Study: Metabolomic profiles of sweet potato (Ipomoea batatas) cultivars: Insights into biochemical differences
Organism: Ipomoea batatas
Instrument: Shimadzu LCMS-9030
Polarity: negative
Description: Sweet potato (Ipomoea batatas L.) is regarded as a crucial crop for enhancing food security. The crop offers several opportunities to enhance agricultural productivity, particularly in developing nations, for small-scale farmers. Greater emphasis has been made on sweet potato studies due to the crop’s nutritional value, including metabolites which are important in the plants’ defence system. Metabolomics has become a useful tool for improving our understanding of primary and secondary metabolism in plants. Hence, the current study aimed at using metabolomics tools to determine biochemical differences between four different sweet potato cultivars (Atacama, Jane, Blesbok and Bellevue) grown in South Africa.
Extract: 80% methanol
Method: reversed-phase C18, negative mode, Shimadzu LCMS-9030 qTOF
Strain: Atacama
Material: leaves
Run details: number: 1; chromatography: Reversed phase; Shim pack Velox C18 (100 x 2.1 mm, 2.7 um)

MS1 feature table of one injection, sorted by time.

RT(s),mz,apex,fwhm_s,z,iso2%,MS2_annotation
439,474.2635,5.5e4,9,-,-,
440,638.3657,1.6e4,6,1,20,
440,396.1170,1.2e4,6,1,37,
440,377.1431,2.0e4,6,-,-,
440,309.1744,1.2e4,13,1,-,
440,277.2175,2.1e5,8,1,2,
440,475.2666,1.5e4,10,1,-,
440,577.1703,1.2e4,2,-,-,
441,378.1467,8.3e3,7,-,-,
441,345.2052,1.2e4,8,-,-,
441,542.2512,5.8e3,7,-,-,
442,279.1637,1.5e4,6,1,-,
442,566.3474,1.2e4,16,-,-,LPC 18:1; C26H52NO7P [M+HCOO]-
443,505.2582,3.9e4,10,-,-,
443,506.2616,1.1e4,9,-,-,
444,593.2745,7.7e4,10,-,-,
445,431.2211,7.0e4,11,1,6,
447,499.2087,5.2e3,10,-,-,
448,443.2211,3.0e4,9,-,-,
449,605.2416,8.0e3,7,1,-,
449,444.2245,7.2e3,10,-,-,
452,353.2008,1.6e4,10,1,10,
452,877.4037,8.1e3,11,-,-,
452,535.3866,8.1e3,27,-,-,
453,353.2493,7.9e3,5,1,-,
454,635.2523,2.6e4,5,1,-,
454,100.9331,7.8e3,35,-,-,
455,457.3725,7.4e3,11,-,-,
455,115.9203,1.2e4,32,-,-,
456,312.1721,1.0e4,16,-,-,
456,311.1688,4.9e4,15,-,-,C17H27O3S-
457,579.1617,6.4e3,3,-,-,
457,379.1582,1.7e4,5,-,-,
457,347.2208,9.2e3,6,1,-,
458,380.1623,7.3e3,5,1,-,
458,642.3969,6.8e3,4,1,20,
458,647.2730,1.0e4,12,-,-,
458,279.2331,1.1e5,7,1,3,
459,398.1326,5.5e3,5,-,-,
459,579.2855,2.2e5,12,1,11,
459,253.2174,6.1e3,7,-,-,
461,663.2775,1.4e4,11,1,10,
461,595.2901,2.9e5,11,1,7,
461,397.2271,9.1e3,11,1,11,
462,715.3711,5.7e3,8,-,-,
463,421.2272,1.6e4,10,1,10,
465,579.1494,5.7e3,2,-,-,
467,579.1556,5.4e3,2,-,-,
467,441.2535,5.3e3,7,1,-,
468,607.2575,5.9e3,4,1,-,
470,507.2737,4.4e4,10,-,-,
470,476.2790,1.0e5,10,1,5,
470,433.2368,6.3e4,9,1,-,
470,255.2330,2.2e4,5,-,-,
470,508.2772,1.2e4,10,-,-,
471,513.2244,2.8e4,22,-,-,C23H39NaO9P-
471,293.1794,1.2e4,11,1,-,
472,879.4815,8.3e3,8,1,-,
473,913.4635,1.7e4,12,1,30,
473,564.1364,9.1e3,12,-,-,
473,949.4849,9.2e3,8,-,-,
473,514.2278,7.3e3,22,-,-,
473,445.5094,7.0e3,14,-,-,
473,445.9962,5.5e3,13,-,-,
474,277.1542,2.7e4,16,-,-,
474,445.2372,7.3e5,23,-,-,C22H38O7P-
474,446.2404,3.6e5,16,1,3,
474,445.8059,6.0e3,8,-,-,
474,445.5765,5.7e3,11,-,-,
474,893.4877,5.4e3,10,-,-,
474,445.9483,5.3e3,14,-,-,
474,481.2581,3.2e5,10,1,5,LPG 16:1; C22H43O9P [M-H]-
474,445.6551,6.2e3,10,-,-,
475,891.4816,3.6e4,10,1,-,C44H77O14P2-
475,277.2174,1.4e4,16,-,-,
475,407.2212,8.2e3,19,-,-,
475,445.7852,6.7e3,14,-,-,
475,445.8335,6.0e3,14,3,-,
475,927.5026,5.4e3,7,1,21,
475,545.1623,8.1e4,11,1,-,
475,445.7589,7.9e3,7,3,-,
475,446.0229,5.6e3,14,2,-,
475,581.1837,1.7e4,9,-,-,
476,582.1862,6.3e3,8,-,-,
476,576.2045,6.3e3,9,-,-,
476,445.6303,5.0e3,3,-,-,
477,547.1654,1.1e4,11,-,-,
477,445.8774,6.2e3,9,-,-,
478,555.2857,5.5e5,10,1,12,C25H47O11S-
480,555.1679,2.6e4,7,-,-,
481,571.2900,5.9e3,7,1,-,C25H48O12P-
482,555.1911,8.5e3,3,-,-,
484,281.2488,1.8e4,6,1,-,
484,457.3726,8.3e3,8,1,-,
484,623.2731,9.4e3,20,-,-,C26H48NaO13S-
485,327.1835,6.9e3,9,-,-,
486,555.1603,7.6e3,2,-,-,
487,325.1846,8.5e4,10,1,-,C18H29O3S-
487,443.2482,6.5e4,5,1,-,
488,489.2540,6.2e3,4,1,-,
